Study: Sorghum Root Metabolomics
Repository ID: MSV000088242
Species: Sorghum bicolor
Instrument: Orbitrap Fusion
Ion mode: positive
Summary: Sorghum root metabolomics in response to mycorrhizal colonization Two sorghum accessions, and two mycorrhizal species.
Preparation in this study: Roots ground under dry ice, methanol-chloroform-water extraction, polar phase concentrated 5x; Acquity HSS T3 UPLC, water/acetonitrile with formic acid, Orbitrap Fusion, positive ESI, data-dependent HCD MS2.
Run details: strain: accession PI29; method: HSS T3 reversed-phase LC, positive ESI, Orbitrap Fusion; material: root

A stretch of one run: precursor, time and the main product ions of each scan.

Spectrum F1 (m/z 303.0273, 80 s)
130.9853; 3 | 172.9772; 3 | 190.0041; 5 | 190.9886; 32 | 200.7733; 3 | 200.9731; 12 | 218.9834; 100 | 233.0105; 31

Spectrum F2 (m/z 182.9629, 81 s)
105.0032; 3 | 116.9881; 8 | 134.9986; 61 | 144.9832; 11 | 153.0093; 35 | 162.9937; 100

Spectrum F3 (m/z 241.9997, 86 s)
134.9985; 10 | 153.0090; 11 | 162.9935; 28 | 190.9885; 100 | 218.9834; 94

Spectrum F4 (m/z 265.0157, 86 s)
134.9989; 10 | 144.9834; 2 | 153.0096; 4 | 162.9939; 17 | 172.9785; 10 | 190.9890; 72 | 200.9733; 17 | 218.9840; 100

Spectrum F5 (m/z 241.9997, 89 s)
134.9989; 11 | 153.0095; 12 | 162.9938; 29 | 190.9888; 100 | 200.9737; 2 | 218.9837; 92 | 231.9698; 2

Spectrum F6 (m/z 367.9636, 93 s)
200.0399; 6 | 216.0145; 100 | 231.9885; 40 | 237.1284; 3

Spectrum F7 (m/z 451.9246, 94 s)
91.9300; 5 | 214.8396; 5 | 216.0142; 100 | 231.9882; 74 | 233.9384; 4 | 253.9699; 8

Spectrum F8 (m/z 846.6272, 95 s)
122.9240; 71 | 183.0352; 3 | 190.9118; 25 | 206.2433; 3 | 206.8857; 100 | 206.9079; 5 | 223.0254; 5 | 258.8998; 3
274.8731; 50 | 290.8476; 29 | 296.1266; 3 | 311.7460; 3 | 698.5388; 3

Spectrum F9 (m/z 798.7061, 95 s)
122.9241; 100 | 124.9225; 9 | 142.1272; 5 | 170.7905; 5 | 190.9115; 48 | 206.8857; 62 | 208.8820; 12 | 212.8418; 6
231.9875; 6 | 237.7531; 5 | 258.8994; 25 | 274.8732; 59 | 276.8703; 6 | 290.8448; 9 | 292.8437; 6 | 447.1010; 5

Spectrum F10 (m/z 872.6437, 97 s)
122.9240; 80 | 190.9118; 18 | 206.8856; 100 | 208.8839; 12 | 212.8423; 21 | 214.8400; 20 | 231.9892; 14 | 258.9006; 10
274.8730; 74 | 280.8282; 9 | 290.8473; 63 | 292.8447; 22 | 292.8821; 7 | 296.8045; 16 | 298.8026; 19 | 358.8351; 10
366.7806; 12 | 375.9716; 8 | 429.9426; 8 | 470.9270; 8

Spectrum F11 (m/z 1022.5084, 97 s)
122.9240; 73 | 124.9218; 10 | 185.8178; 7 | 190.9119; 11 | 206.8650; 8 | 206.8855; 94 | 208.8840; 13 | 208.9710; 8
231.9871; 11 | 274.8730; 58 | 276.8714; 10 | 290.8472; 100 | 292.8450; 20 | 358.8344; 12 | 374.8148; 8 | 442.7952; 17
458.7672; 9 | 471.9645; 7 | 522.3983; 7

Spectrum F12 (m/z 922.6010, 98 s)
122.9242; 5 | 192.9982; 26 | 206.8871; 6 | 208.9723; 100 | 210.9706; 23 | 264.1848; 5 | 292.9338; 8 | 343.9433; 5
363.0073; 13 | 384.9886; 9 | 400.9632; 5 | 416.9362; 6 | 878.1320; 6

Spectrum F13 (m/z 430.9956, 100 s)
173.4928; 7 | 173.5080; 58 | 173.5244; 11 | 177.0241; 9 | 192.9984; 100 | 208.9722; 44 | 241.5081; 4

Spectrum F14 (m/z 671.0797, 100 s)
177.0244; 15 | 192.9983; 100 | 194.9965; 5 | 208.9723; 57 | 209.9762; 2 | 210.9706; 14 | 329.0249; 5 | 331.0595; 5
344.9979; 3 | 346.9949; 6 | 347.0347; 11 | 369.0111; 2

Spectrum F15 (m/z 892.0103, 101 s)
192.9986; 14 | 208.9501; 5 | 208.9724; 100 | 209.9760; 5 | 210.9707; 39 | 247.9128; 5 | 344.9991; 11 | 363.0095; 4
401.9486; 5 | 417.9249; 5 | 466.7099; 3

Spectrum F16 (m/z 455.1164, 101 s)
112.8952; 15 | 208.9720; 67 | 210.9704; 23 | 410.2431; 5 | 455.1160; 100

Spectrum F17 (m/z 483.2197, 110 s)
126.0656; 100 | 126.8317; 5 | 246.1513; 6 | 305.1859; 31

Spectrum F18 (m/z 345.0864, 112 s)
148.0388; 4 | 152.0562; 100 | 153.0403; 6 | 166.0494; 42 | 184.0600; 21

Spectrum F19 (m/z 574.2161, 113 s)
86.0960; 3 | 102.0548; 4 | 103.9114; 2 | 104.0525; 30 | 109.8666; 3 | 131.0696; 9 | 132.1015; 4 | 133.0315; 54
150.0583; 100 | 358.1075; 2 | 398.2125; 3

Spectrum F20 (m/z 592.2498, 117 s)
269.0806; 100 | 299.0912; 14 | 527.0941; 4 | 536.0303; 4

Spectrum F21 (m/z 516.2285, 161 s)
86.0960; 70 | 118.4374; 4 | 132.1014; 100 | 173.4961; 9 | 173.5143; 39 | 313.8540; 6

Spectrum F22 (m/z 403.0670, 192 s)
80.3740; 6 | 84.4851; 5 | 101.5280; 6 | 128.8004; 7 | 173.5007; 34 | 173.5198; 17 | 195.0082; 8 | 230.9476; 7
241.0137; 100

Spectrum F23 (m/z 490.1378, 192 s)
145.0277; 12 | 177.0543; 100 | 349.2847; 4 | 402.2868; 3

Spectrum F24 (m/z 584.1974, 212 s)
120.0802; 100 | 131.0489; 6 | 166.0858; 81 | 287.7950; 4

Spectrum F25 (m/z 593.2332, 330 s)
146.0596; 9 | 155.0701; 12 | 181.0502; 4 | 188.0705; 100 | 205.0977; 7 | 209.0815; 3 | 227.0913; 18 | 269.0816; 7
281.1369; 3 | 530.1631; 3

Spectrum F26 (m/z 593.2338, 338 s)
118.0650; 2 | 144.0807; 2 | 146.0596; 14 | 155.0700; 4 | 159.0914; 3 | 188.0704; 100 | 205.0969; 8 | 227.0915; 9
269.0812; 4

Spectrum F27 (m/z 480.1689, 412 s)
153.0179; 100 | 177.0539; 7 | 301.0697; 22 | 417.0011; 7

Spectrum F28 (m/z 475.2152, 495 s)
82.9492; 6 | 172.0933; 6 | 329.1569; 23 | 475.2149; 100

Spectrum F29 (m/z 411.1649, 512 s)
86.0960; 8 | 184.0729; 100 | 204.1097; 12 | 232.0478; 5

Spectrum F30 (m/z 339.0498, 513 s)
113.9357; 6 | 145.0281; 26 | 177.0542; 43 | 324.1217; 5 | 339.0500; 100

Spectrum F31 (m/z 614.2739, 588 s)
191.1066; 14 | 203.0659; 4 | 205.1222; 7 | 212.0629; 4 | 219.1377; 6 | 231.1378; 12 | 233.0590; 5 | 249.1479; 11
271.1692; 100 | 289.1822; 5 | 328.2846; 5 | 346.2942; 8 | 348.3019; 8 | 366.3105; 8 | 562.4013; 4

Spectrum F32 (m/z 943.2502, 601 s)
153.0181; 100 | 165.0187; 2 | 177.0183; 8 | 179.0339; 10 | 183.0279; 2 | 191.0341; 19 | 195.0289; 10 | 219.0291; 24
249.0400; 8 | 261.0400; 10 | 279.0508; 7 | 297.0629; 6 | 299.0930; 3 | 315.0877; 3 | 341.1036; 24 | 367.0836; 6
449.1253; 5 | 493.1160; 8 | 517.1172; 9 | 601.1381; 33 | 625.1344; 5 | 679.1404; 2

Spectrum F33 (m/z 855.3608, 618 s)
180.8068; 7 | 249.1455; 15 | 293.1361; 36 | 311.1492; 7 | 353.1573; 20 | 397.1471; 100 | 481.2048; 13 | 568.5294; 6

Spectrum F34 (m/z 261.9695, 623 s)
88.0211; 54 | 97.9784; 4 | 116.0524; 100 | 178.2252; 4 | 179.1521; 4

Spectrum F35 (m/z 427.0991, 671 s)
162.0772; 5 | 225.0437; 100 | 282.1315; 4 | 391.1557; 5

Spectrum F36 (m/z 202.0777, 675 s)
105.0696; 4 | 125.0149; 4 | 143.0251; 100 | 147.1171; 5

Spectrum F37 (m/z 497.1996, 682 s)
166.1200; 5 | 189.0162; 6 | 190.2164; 6 | 249.1467; 7 | 275.1247; 9 | 285.0926; 8 | 327.1050; 66 | 371.0952; 100
393.1491; 6

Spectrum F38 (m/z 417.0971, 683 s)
169.1154; 4 | 402.0745; 28 | 417.0971; 100

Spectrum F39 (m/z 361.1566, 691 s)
95.0850; 6 | 143.0254; 6 | 167.1404; 2 | 183.0358; 7 | 185.0513; 29 | 203.0619; 100 | 209.1192; 3 | 219.0566; 14

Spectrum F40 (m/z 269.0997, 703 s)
107.7578; 18 | 120.2496; 16 | 128.1930; 16 | 133.6279; 18 | 144.5716; 17 | 154.6689; 17 | 173.4986; 41 | 173.5166; 63
226.0622; 94 | 254.0567; 100

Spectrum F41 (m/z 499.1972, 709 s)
191.1426; 6 | 197.8411; 4 | 233.1882; 8 | 237.1595; 4 | 277.7212; 4 | 291.1413; 9 | 307.0453; 11 | 337.1445; 100
499.1985; 34

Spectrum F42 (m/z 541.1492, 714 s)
121.0279; 88 | 155.0102; 12 | 185.0051; 2 | 255.0650; 100 | 255.0963; 3 | 269.0816; 6 | 281.0789; 4 | 295.0965; 88
299.2578; 6 | 415.1170; 7 | 421.0550; 5 | 421.1247; 5 | 523.1404; 6

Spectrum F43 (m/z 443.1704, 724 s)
110.9073; 5 | 137.0229; 100 | 165.0540; 12 | 165.8745; 6

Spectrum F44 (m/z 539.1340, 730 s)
269.0808; 100 | 271.0601; 15 | 277.2394; 6 | 399.0865; 74 | 400.0945; 78 | 539.1276; 35

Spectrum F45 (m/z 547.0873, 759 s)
188.8922; 3 | 219.0663; 4 | 257.0443; 23 | 263.0549; 100 | 547.0873; 81

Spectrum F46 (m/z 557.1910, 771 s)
80.3323; 4 | 173.4996; 18 | 173.5188; 14 | 242.9446; 4 | 355.1367; 100 | 487.8931; 4

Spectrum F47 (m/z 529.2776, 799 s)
123.0072; 4 | 125.3586; 5 | 173.5021; 33 | 173.5200; 11 | 244.9486; 4 | 320.6426; 4 | 529.2770; 100

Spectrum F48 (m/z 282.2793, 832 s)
80.9807; 4 | 84.2031; 4 | 84.6738; 4 | 93.7424; 4 | 148.2445; 5 | 173.4963; 11 | 173.5146; 34 | 282.2789; 100

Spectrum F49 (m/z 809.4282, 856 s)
293.1856; 3 | 302.1863; 3 | 376.2592; 100 | 394.2694; 2 | 434.1755; 10 | 435.1779; 11

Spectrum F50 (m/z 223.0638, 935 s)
92.7811; 10 | 115.5817; 10 | 160.2488; 11 | 163.4489; 11 | 173.5035; 100 | 173.5218; 26 | 197.6850; 10

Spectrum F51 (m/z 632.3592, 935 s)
135.0800; 100 | 165.1908; 4 | 237.1492; 10 | 325.1776; 9 | 419.2201; 7

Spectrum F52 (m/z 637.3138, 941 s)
87.7164; 5 | 157.6613; 4 | 173.5062; 35 | 220.1125; 5 | 622.2856; 23 | 637.3136; 100

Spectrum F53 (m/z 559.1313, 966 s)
89.0594; 7 | 123.1164; 14 | 420.3838; 13 | 486.4312; 42 | 559.1310; 100

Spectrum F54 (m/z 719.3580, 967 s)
337.0234; 38 | 393.0862; 45 | 469.1178; 19 | 525.1804; 85 | 581.2426; 100 | 637.3075; 4 | 679.7231; 4

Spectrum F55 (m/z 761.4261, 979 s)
80.0342; 3 | 135.0800; 100 | 173.0956; 16 | 175.1119; 4 | 184.0729; 32 | 185.0756; 7 | 191.1072; 8 | 209.1170; 13
237.1483; 26 | 277.8572; 4 | 325.1796; 32 | 457.2366; 7

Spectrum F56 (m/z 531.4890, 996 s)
80.9080; 3 | 95.8972; 4 | 115.9639; 3 | 123.1163; 31 | 355.2730; 6 | 375.0867; 4 | 392.3524; 27 | 423.4084; 4
430.4029; 4 | 458.3997; 100 | 531.4891; 33

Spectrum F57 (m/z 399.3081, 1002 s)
110.8557; 5 | 148.5152; 13 | 173.5121; 16 | 319.1252; 5 | 399.3088; 100

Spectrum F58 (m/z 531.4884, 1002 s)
123.1161; 31 | 191.1031; 2 | 392.3522; 34 | 430.4056; 4 | 458.3251; 3 | 458.3993; 100 | 478.0728; 2 | 521.2254; 2
531.4886; 25

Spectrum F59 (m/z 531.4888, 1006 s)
123.1163; 28 | 125.8302; 3 | 151.1959; 3 | 392.3522; 26 | 458.3991; 100 | 531.4893; 28

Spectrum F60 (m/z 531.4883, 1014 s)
123.1162; 28 | 378.2481; 3 | 392.3518; 25 | 458.3990; 100 | 531.4886; 31

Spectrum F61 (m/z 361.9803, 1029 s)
88.0211; 24 | 90.0168; 8 | 110.0736; 3 | 116.0524; 100 | 117.0552; 4 | 118.0482; 36 | 231.9699; 12 | 233.9674; 9
